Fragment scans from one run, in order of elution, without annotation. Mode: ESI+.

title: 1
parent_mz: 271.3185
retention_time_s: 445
mzs: [85.103,88.076,127.040,186.881,209.191,271.320]
intensities: [15,12,12,10,14,100]

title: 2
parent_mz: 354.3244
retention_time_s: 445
mzs: [95.020,96.945,113.084,117.073,121.069,124.091,159.116,277.121,296.283,313.293,314.312,317.077,329.138,331.131,331.302,332.303,338.360,340.828]
intensities: [8,6,8,14,8,9,10,7,7,10,24,8,9,7,100,23,7,7]

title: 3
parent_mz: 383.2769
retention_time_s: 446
mzs: [128.104,158.076,171.136,205.096,323.145,328.034,333.837,381.297,381.328,383.273]
intensities: [9,8,7,9,5,8,7,11,5,100]

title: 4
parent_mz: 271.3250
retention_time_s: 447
mzs: [81.034,83.085,109.997,113.134,123.114,126.018,144.069,198.177,201.877,227.154,250.877,253.146,258.194,269.034]
intensities: [100,63,52,77,60,83,60,63,63,55,45,65,50,50]

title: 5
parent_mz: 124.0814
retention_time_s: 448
mzs: [83.060]
intensities: [100]

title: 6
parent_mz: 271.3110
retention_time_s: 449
mzs: [85.102,88.074,148.090,267.100]
intensities: [100,28,84,26]

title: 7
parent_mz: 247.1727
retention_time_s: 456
mzs: [107.970,124.088,125.083,148.088,165.116,189.113,206.141,218.986,230.139,247.170]
intensities: [9,100,10,20,5,5,4,6,4,10]

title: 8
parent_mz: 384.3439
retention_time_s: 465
mzs: [81.072,97.106,100.074,115.091,179.182,198.176,234.234,254.295,303.307,321.311,338.340,339.346]
intensities: [5,9,8,4,5,4,4,5,5,5,100,26]

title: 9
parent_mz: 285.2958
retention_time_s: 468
mzs: [85.105,89.077,109.100,200.197,267.189,283.687,285.299]
intensities: [5,5,4,5,4,5,100]

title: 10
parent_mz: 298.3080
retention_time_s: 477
mzs: [88.078,150.889,158.157,159.116,212.243,225.028,252.146,254.280,256.264,257.268,279.239,298.310]
intensities: [7,5,7,6,5,4,5,6,13,9,4,100]

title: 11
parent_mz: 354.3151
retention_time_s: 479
mzs: [76.026,77.006,83.091,89.038,113.076,117.072,149.134,221.002,253.731,268.313,293.292,295.282,313.293,314.301,331.303,332.301,349.309,354.318]
intensities: [6,8,9,7,7,7,7,6,6,7,8,6,25,7,100,28,14,26]

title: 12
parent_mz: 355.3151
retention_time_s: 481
mzs: [75.026,83.090,93.036,95.017,99.042,99.062,111.083,117.071,147.083,175.143,177.114,219.174,221.196,313.291,314.288,331.240,331.299,355.311]
intensities: [17,10,10,8,10,22,8,17,11,11,11,9,9,22,15,10,100,16]

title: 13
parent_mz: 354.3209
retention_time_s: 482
mzs: [77.006,83.088,97.099,107.050,107.095,113.966,117.072,119.054,131.091,147.086,255.133,263.241,296.287,314.294,331.307,332.305,334.295,354.319]
intensities: [21,10,9,14,13,10,14,9,9,21,10,10,10,13,100,44,10,60]

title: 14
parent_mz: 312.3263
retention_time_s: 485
mzs: [110.057,113.059,264.901,270.279,310.315,312.329]
intensities: [10,9,6,25,8,100]

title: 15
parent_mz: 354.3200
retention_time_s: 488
mzs: [96.018,99.063,101.041,117.075,127.093,129.072,131.062,131.093,147.081,165.076,195.190,259.213,311.314,313.297,315.290,331.303,332.307,354.319]
intensities: [10,6,7,37,8,12,10,9,14,6,7,7,10,25,12,100,28,100]

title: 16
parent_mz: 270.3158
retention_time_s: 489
mzs: [99.107,149.134,167.792,184.995,189.113,230.106,233.223,270.318]
intensities: [5,4,5,4,4,3,5,100]

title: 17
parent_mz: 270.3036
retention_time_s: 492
mzs: [107.086,138.139,156.035,176.051,254.253]
intensities: [93,96,100,96,70]

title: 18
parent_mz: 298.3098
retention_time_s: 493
mzs: [255.294,256.265,261.252,267.003,279.229,284.226,296.099,296.296,298.314]
intensities: [4,5,6,4,7,7,5,9,100]

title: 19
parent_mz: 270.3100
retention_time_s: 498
mzs: [97.101,138.990,165.089,232.122,253.066,270.314]
intensities: [5,9,6,6,3,100]

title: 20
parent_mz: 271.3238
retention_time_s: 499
mzs: [156.013,184.171,217.196,254.250,269.207]
intensities: [75,100,75,66,62]

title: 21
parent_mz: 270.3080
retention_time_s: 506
mzs: [85.102,99.120,127.106,143.081,153.168,246.258]
intensities: [100,37,26,36,27,41]

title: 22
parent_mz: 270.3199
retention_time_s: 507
mzs: [127.146,148.083,159.021,210.865,213.147,268.304,270.317]
intensities: [3,3,3,3,4,2,100]

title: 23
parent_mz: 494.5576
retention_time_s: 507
mzs: [85.102,99.079,157.119,162.903,425.045,491.430,492.111,492.340,494.562]
intensities: [9,9,5,12,5,8,7,6,100]

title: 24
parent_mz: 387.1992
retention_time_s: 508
mzs: [98.987,136.075,163.111,246.120,338.358,341.200,385.172,385.263,385.297,385.409,387.200]
intensities: [9,6,9,13,9,6,5,9,5,5,100]

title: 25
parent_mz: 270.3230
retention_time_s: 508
mzs: [83.089,227.144,251.209]
intensities: [100,54,46]

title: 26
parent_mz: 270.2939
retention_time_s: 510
mzs: [99.116,141.136,183.850,211.201]
intensities: [71,69,100,49]

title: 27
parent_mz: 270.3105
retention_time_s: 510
mzs: [97.102,102.093,127.148,196.128,228.129,268.726]
intensities: [100,56,47,40,37,39]

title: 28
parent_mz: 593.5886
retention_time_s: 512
mzs: [87.045,99.078,101.079,117.088,157.125,171.050,233.179,243.296,253.194,309.325,310.311,311.313,327.341,328.338,453.163,546.572,575.589,590.575]
intensities: [8,31,8,19,20,7,19,8,12,17,100,41,44,11,7,13,8,10]

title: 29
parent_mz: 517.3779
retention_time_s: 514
mzs: [117.091,162.900,168.923,175.136,177.146,180.000,185.949,190.902,196.963,215.145,266.057,290.826,403.238,469.351,473.288,493.851,515.355,515.510]
intensities: [12,6,8,7,7,6,5,6,6,6,5,7,7,8,5,6,100,7]

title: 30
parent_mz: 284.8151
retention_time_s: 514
mzs: [83.085,85.065,89.064,97.100,100.075,196.863,223.048,242.284,267.071,267.197,282.342,283.246,284.811]
intensities: [100,46,56,54,56,46,60,30,33,30,35,54,35]

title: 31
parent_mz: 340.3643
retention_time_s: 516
mzs: [111.120,170.144,177.111,206.149,209.234,211.141,211.202,215.962,223.138,283.193,303.159,303.331,304.306,321.313,323.164,337.914,338.344,340.360]
intensities: [8,8,7,7,8,8,7,8,7,8,13,9,7,18,7,15,100,92]

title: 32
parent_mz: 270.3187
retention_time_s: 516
mzs: [85.102,99.049,139.111,158.060,188.092,268.169,270.316]
intensities: [12,6,7,6,5,5,100]

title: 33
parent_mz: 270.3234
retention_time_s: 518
mzs: [113.131,161.064,188.011]
intensities: [74,100,46]

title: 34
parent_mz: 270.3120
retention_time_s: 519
mzs: [85.101,226.252,229.127,270.315]
intensities: [9,4,3,100]

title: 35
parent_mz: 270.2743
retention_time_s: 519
mzs: [110.104,126.056,161.132,212.198,251.234,268.248]
intensities: [56,100,74,50,68,62]

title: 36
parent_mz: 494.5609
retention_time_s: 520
mzs: [85.101,98.980,155.012,257.182,348.746,435.275,491.281,492.551,494.566]
intensities: [9,9,7,8,8,8,8,17,100]

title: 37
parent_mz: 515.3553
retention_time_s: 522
mzs: [168.923,208.119,233.173,241.885,258.275,283.265,291.831,320.220,368.225,472.086,473.275,505.900,512.409,512.501,512.805,513.349,513.511,515.355]
intensities: [8,10,6,6,6,17,6,8,8,8,5,7,6,10,7,11,8,100]

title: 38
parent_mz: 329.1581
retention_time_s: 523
mzs: [85.102,95.085,114.092,251.987,252.994,261.180,269.172,280.839,281.101,282.282,283.161,295.136,310.314,326.392,327.375,329.157]
intensities: [5,5,6,4,5,5,4,7,9,7,5,5,5,9,13,100]

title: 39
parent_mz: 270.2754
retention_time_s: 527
mzs: [85.060,85.098,149.983,177.018,185.153,193.878,203.776,215.148,225.772,253.101]
intensities: [85,100,69,59,77,92,87,59,62,62]

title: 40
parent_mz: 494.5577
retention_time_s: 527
mzs: [95.085,101.098,119.086,135.119,136.882,136.953,186.097,192.781,233.150,283.174,301.270,309.792,328.791,330.147,357.147,385.805,447.374,492.311]
intensities: [54,54,67,67,54,50,42,65,100,58,60,44,58,58,35,50,67,85]

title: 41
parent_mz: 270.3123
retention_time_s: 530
mzs: [163.153,164.902,164.959,167.180,211.140,220.848,252.950,270.316]
intensities: [5,9,3,4,7,4,5,100]

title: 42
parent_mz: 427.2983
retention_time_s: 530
mzs: [109.037,165.093,177.111,188.911,209.113,279.342,280.036,284.814,314.971,384.733,389.260,425.048,425.287,425.334,427.302]
intensities: [8,8,8,7,5,5,6,7,5,7,8,10,8,9,100]

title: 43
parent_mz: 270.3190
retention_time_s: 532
mzs: [85.098,107.087,111.081,149.099,226.060,254.247]
intensities: [79,83,100,90,55,83]

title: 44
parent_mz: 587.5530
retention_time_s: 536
mzs: [81.031,87.044,91.044,117.086,157.120,174.138,175.137,186.083,263.165,341.191,353.793,488.358,526.511,545.487,558.024,571.526,585.424,586.044]
intensities: [33,100,24,30,28,26,29,29,23,30,29,24,31,23,34,23,25,53]

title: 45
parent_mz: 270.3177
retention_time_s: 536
mzs: [85.100,100.119,123.081,189.111,228.261,270.316]
intensities: [11,6,7,6,5,100]

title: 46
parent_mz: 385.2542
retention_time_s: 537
mzs: [125.097,153.160,179.138,221.108,226.222,241.094,279.196,313.853,319.181,337.293,338.341,338.404,339.341,383.286,385.259]
intensities: [15,15,20,15,15,18,15,19,13,20,89,15,21,96,100]

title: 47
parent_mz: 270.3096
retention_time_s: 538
mzs: [85.105,86.106,175.081,202.136,211.204,224.010]
intensities: [85,70,57,48,65,100]

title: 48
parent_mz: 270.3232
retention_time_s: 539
mzs: [150.060,155.179,199.084,211.031,243.136,254.241,260.812]
intensities: [51,65,100,92,73,78,59]

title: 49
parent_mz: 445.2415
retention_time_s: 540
mzs: [80.949,107.966,177.112,178.093,207.212,231.095,283.821,365.331,399.209,399.244,399.657,400.250,429.083,440.801,443.198,443.337,445.239]
intensities: [4,6,6,5,4,6,5,4,6,11,7,5,6,4,5,57,100]

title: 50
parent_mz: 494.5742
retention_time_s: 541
mzs: [98.986,151.191,152.117,162.909,175.155,225.976,278.813,295.245,296.278,325.122,327.960,374.228,417.251,426.449,477.481,491.283,492.539,494.567]
intensities: [6,7,5,5,5,5,4,4,4,4,4,4,5,4,6,4,11,100]

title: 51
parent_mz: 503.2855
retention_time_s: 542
mzs: [117.091,379.280,457.277,464.132,500.860,501.335,501.393]
intensities: [64,48,93,55,45,48,100]

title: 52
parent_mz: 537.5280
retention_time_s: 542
mzs: [87.043,175.135,208.872,224.069,256.265,282.235,282.280,283.289,284.300,299.306,309.158,385.301,417.830,473.983,497.376,499.274,534.422,537.533]
intensities: [6,6,5,6,15,8,100,8,6,18,6,5,7,5,7,8,8,32]

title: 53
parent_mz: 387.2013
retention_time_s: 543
mzs: [97.064,105.069,133.086,149.045,167.058,248.166,275.243,283.153,301.253,339.348,341.149,341.206,342.210,358.888,385.250,385.285,385.313,387.200]
intensities: [6,6,5,6,5,6,8,8,6,12,6,9,5,6,22,5,10,100]

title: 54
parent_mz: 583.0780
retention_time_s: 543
mzs: [87.045,115.074,117.091,166.131,176.137,268.214,280.244,280.268,283.262,283.286,284.810,363.068,380.249,427.267,429.273,581.281,581.517,581.557]
intensities: [82,68,64,66,57,59,57,59,70,100,82,54,68,57,59,61,54,73]

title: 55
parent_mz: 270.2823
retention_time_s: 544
mzs: [135.003,156.011,241.049,254.259,270.282]
intensities: [7,8,8,6,100]

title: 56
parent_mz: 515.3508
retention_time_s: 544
mzs: [153.048,166.939,178.951,181.951,183.114,187.145,257.267,283.264,284.270,350.303,407.261,421.319,494.855,512.521,512.812,513.365,513.535,515.354]
intensities: [8,12,10,14,8,9,15,8,8,10,10,8,9,22,11,11,11,100]

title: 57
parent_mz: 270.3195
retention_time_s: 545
mzs: [85.100,86.103,99.117,111.114,131.099,135.116,135.960,150.109,156.171]
intensities: [86,86,69,69,62,86,100,90,79]

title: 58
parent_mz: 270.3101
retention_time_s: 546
mzs: [85.102,94.075,99.116,191.145,215.181,253.759,264.953,268.784]
intensities: [71,100,80,91,46,97,63,71]

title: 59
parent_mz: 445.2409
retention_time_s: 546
mzs: [225.041,265.145,340.286,341.022,357.020,366.127,374.049,387.098,399.242,442.334,442.987,443.194,443.338,445.238]
intensities: [8,7,5,7,7,7,12,6,20,5,5,8,36,100]

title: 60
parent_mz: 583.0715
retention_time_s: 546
mzs: [90.066,115.071,117.091,175.135,186.115,200.120,244.167,253.137,258.165,299.305,310.314,323.312,448.343,467.317,475.999,522.329,579.539,579.693]
intensities: [44,40,73,63,40,39,95,42,37,61,100,83,62,39,39,38,52,40]

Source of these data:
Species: Homo sapiens
Acquired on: maXis
Study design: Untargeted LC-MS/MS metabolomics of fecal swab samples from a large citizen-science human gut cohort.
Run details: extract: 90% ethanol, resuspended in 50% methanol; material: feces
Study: AmericanGut3K dataset
